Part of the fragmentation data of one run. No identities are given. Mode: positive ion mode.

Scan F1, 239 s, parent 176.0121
97.009	100
106.994	77
125.006	44
116.979	42
78.996	30
148.024	7
130.012	5
62.998	5
72.985	4
153.002	4

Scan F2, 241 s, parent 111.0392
56.960	100
96.011	14
97.030	9
74.974	8
88.024	8
92.986	8
87.004	7
105.017	3
108.961	2
79.016	2

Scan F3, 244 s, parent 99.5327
97.009	100
60.040	42
56.959	23
55.049	10

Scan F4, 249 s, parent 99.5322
97.009	100
60.040	50
59.045	22
56.960	22
83.085	6
55.049	5
45.024	5
71.047	4

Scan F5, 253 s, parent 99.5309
97.010	100
60.040	36
56.960	16
80.973	10
60.983	4

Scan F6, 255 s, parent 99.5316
97.009	100
60.040	63
56.959	30
62.926	7
80.973	7
45.014	3
53.030	3

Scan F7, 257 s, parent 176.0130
97.009	100
106.994	86
125.006	47
116.979	44
78.996	32
148.023	7
130.012	6
62.998	5
72.985	4
153.002	4

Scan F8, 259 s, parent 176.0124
97.009	100
106.994	84
116.979	46
125.006	45
78.996	31
148.023	7
62.998	6
130.012	6
72.984	5
153.002	4

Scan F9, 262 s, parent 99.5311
97.009	100
60.040	57
56.960	38
80.972	12
78.997	11
69.031	5
87.006	4

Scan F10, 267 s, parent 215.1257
125.006	100
176.019	87
106.994	80
158.008	73
84.960	51
116.979	50
138.996	31
97.009	25
148.023	19
166.034	12

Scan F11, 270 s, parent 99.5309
97.009	100
60.040	90
56.960	48
59.045	24
80.974	13
62.925	6
72.078	5

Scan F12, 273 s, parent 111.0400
56.959	100
96.011	24
87.004	18
74.974	16
88.024	15
97.030	11
105.016	7
92.987	7
55.049	4
95.012	3

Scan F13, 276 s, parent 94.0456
56.960	100
53.032	31
80.033	18
77.038	16
81.032	11
71.028	10
89.038	5

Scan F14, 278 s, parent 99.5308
60.040	100
56.960	86
97.009	82
88.024	26
55.048	15
74.973	6
69.029	5
80.034	5

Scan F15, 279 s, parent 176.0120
97.009	100
106.994	72
125.006	42
116.979	38
78.996	31
148.023	6
62.998	6
130.012	5
72.985	4
88.982	3

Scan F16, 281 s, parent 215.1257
125.006	100
106.994	87
176.019	84
158.008	72
84.960	55
116.979	50
97.009	38
138.995	30
148.023	23
166.034	18

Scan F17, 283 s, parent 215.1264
125.006	100
106.994	91
176.019	83
158.008	77
84.960	56
116.979	51
138.996	32
97.009	29
148.024	26
166.034	17

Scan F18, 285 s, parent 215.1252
106.994	100
125.007	95
176.019	91
158.008	83
116.979	64
84.959	63
97.009	33
138.996	32
166.035	21
148.024	20

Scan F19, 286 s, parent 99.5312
60.040	100
56.960	72
97.009	60
59.045	49
71.058	7
80.973	5

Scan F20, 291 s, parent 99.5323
60.040	100
59.045	57
56.960	55
97.009	41
55.048	22
85.028	4
78.995	4
46.021	3

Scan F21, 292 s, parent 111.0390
56.960	100
96.011	36
87.005	21
97.030	8
105.016	5
88.023	4
81.069	4
108.963	3
95.025	3
92.987	2

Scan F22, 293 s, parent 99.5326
60.040	100
56.960	63
59.044	56
97.009	52
88.024	13
95.022	5

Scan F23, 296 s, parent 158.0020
56.960	100
97.009	38
58.060	31
125.006	27
106.995	21
116.980	12
84.960	11
134.016	10
113.039	9
97.993	9

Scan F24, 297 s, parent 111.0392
56.960	100
96.011	39
87.005	28
97.030	23
88.024	13
74.975	9
105.017	6
108.961	5
92.987	5
90.949	4

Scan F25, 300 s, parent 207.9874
84.960	100
184.974	75
138.995	66
174.989	56
162.012	27
156.979	21
120.984	19
166.963	17
125.990	16
202.984	11

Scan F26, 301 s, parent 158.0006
56.960	100
97.009	49
125.006	38
58.060	36
106.995	17
113.039	11
84.960	10
122.045	9
134.017	9
138.996	9

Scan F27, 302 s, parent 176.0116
97.009	100
106.994	78
125.006	43
116.979	40
78.996	33
62.998	6
148.023	6
130.012	5
72.985	4
88.982	4

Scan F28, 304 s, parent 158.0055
56.959	100
97.009	47
125.006	32
58.060	32
106.994	15
116.979	11
134.017	11
97.993	10
113.039	7
122.045	7

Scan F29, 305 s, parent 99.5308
60.040	100
56.959	65
59.044	52
97.009	32
55.048	15
71.060	4
78.999	4

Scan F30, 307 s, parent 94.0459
56.959	100
53.032	19
80.034	15
89.040	14
67.052	14
65.035	8
81.032	7
90.040	4

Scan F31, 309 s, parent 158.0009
56.959	100
97.009	46
125.006	43
58.060	32
106.994	21
113.039	15
134.016	11
57.065	11
97.993	10
122.044	9

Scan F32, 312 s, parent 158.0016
56.960	100
97.009	46
58.060	36
125.006	32
106.995	24
97.993	11
116.979	10
134.016	10
113.039	10
102.130	8

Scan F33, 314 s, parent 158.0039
56.959	100
97.009	42
58.060	39
125.006	31
106.995	18
113.039	13
102.130	9
134.016	9
97.993	8
116.006	6

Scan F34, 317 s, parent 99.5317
60.040	100
56.960	58
59.045	35
97.009	13
58.060	7
70.063	5
61.023	4
83.086	3
80.974	2
77.009	2

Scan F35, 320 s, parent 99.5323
60.040	100
56.960	82
97.009	51
59.044	43
80.972	10
95.020	6
92.987	4
74.096	3

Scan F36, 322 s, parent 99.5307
60.040	100
56.960	85
59.044	58
97.009	22
88.023	12
83.085	10
45.025	7
70.061	7
80.973	6
62.925	4

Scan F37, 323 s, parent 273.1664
234.957	100
229.034	99
252.967	52
211.024	45
271.157	41
105.036	31
193.013	26
216.947	21
226.971	18
198.935	15

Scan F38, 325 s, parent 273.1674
273.171	100
229.033	24
234.956	19
252.966	10
271.156	9
211.023	9
105.036	7
216.946	6
226.970	5
193.013	5

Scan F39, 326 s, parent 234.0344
212.969	100
176.018	83
194.972	79
125.007	76
106.994	63
168.979	61
209.011	55
158.007	54
184.974	49
167.982	36

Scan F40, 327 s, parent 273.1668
229.033	100
234.957	79
211.024	42
271.156	41
252.967	30
105.035	25
193.013	22
226.970	16
198.936	16
228.966	13

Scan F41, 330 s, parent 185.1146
84.960	100
138.996	79
162.012	17
120.984	16
131.979	12
157.007	9
97.971	9
102.972	9
174.990	8
125.990	8

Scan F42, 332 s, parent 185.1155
84.960	100
138.996	86
120.984	24
162.013	21
102.973	11
125.990	10
131.978	8
97.970	8
144.001	8
157.006	8

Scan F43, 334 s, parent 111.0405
56.959	100
96.011	86
97.030	30
105.018	27
87.004	24
88.024	17
69.068	14
68.991	12
71.058	11
74.974	7

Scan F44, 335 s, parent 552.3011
265.123	100
100.114	72
310.144	41
196.102	21
126.058	21
240.103	18
258.112	17
144.070	17
435.190	16
293.117	13

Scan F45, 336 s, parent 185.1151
84.960	100
138.996	75
162.013	15
102.972	13
120.984	12
108.961	10
125.990	9
144.001	8
131.979	7
174.990	6

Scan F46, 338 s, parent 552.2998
265.123	100
100.114	78
310.145	46
196.102	31
258.112	21
240.103	21
126.058	20
293.118	18
435.192	15
144.070	14

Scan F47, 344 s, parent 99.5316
60.040	100
56.959	86
59.044	38
97.009	29
58.024	7
80.973	5
70.062	5
83.086	5
77.016	3

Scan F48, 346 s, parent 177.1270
97.009	100
106.994	73
125.006	44
116.979	41
78.996	30
148.023	7
62.998	6
130.012	5
59.044	4
88.982	4

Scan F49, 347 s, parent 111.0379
56.960	100
96.011	86
87.004	44
97.030	38
67.051	26
69.068	13
105.017	13
94.014	9
81.069	8
108.961	8

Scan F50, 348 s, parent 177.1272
97.009	100
106.994	70
125.006	43
116.979	39
78.996	29
59.044	8
148.023	6
62.998	6
130.012	5
72.985	5

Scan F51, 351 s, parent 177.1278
97.009	100
106.994	76
125.006	46
116.979	40
78.996	29
59.044	10
148.023	7
62.998	6
130.012	5
56.960	5

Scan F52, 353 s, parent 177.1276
97.009	100
106.994	80
125.006	46
116.979	45
78.996	31
59.044	11
148.023	7
62.998	6
130.012	6
56.960	5

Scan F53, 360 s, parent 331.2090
331.214	100
329.198	18
282.960	4
289.000	3
105.035	3
215.028	3
264.950	3
240.977	2
307.175	2
98.985	2

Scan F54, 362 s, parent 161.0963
133.069	100
138.996	58
84.960	45
105.072	13
120.984	12
97.030	11
118.043	11
102.972	10
106.037	10
134.072	9

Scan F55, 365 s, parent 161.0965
133.069	100
84.960	50
138.996	46
118.040	13
106.036	11
105.041	11
97.030	8
138.039	8
91.055	8
134.072	7

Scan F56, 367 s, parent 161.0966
133.069	100
138.995	79
84.960	66
120.984	17
106.036	15
118.039	14
91.055	13
97.030	11
140.033	9
138.037	9

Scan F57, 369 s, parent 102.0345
60.040	100
59.044	41
100.078	27
58.059	20
55.049	10
97.010	9
60.076	7
61.035	5
88.023	5
46.058	4

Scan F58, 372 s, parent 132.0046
96.011	100
87.005	62
113.967	36
56.960	31
97.030	22
105.017	13
88.024	10
108.961	10
122.968	8
57.065	7

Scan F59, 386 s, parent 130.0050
96.011	100
87.004	57
113.966	42
105.017	21
97.030	15
122.023	14
77.998	12
88.024	6
57.065	5
126.972	5

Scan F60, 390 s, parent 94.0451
53.033	100
89.041	52
77.037	51
56.960	48
67.052	28
55.012	19
80.034	17
81.033	15
63.022	12

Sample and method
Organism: Taonia atomaria
Mass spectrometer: LCMS-qTOF
Preparation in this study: Algal surface extracted for 5 s in methanol; analysed by LC-qTOF mass spectrometry.
Sample: extract: methanol, 5 s surface dip; material: algal surface extract
Title: Taonia atomaria EMPREINTES project
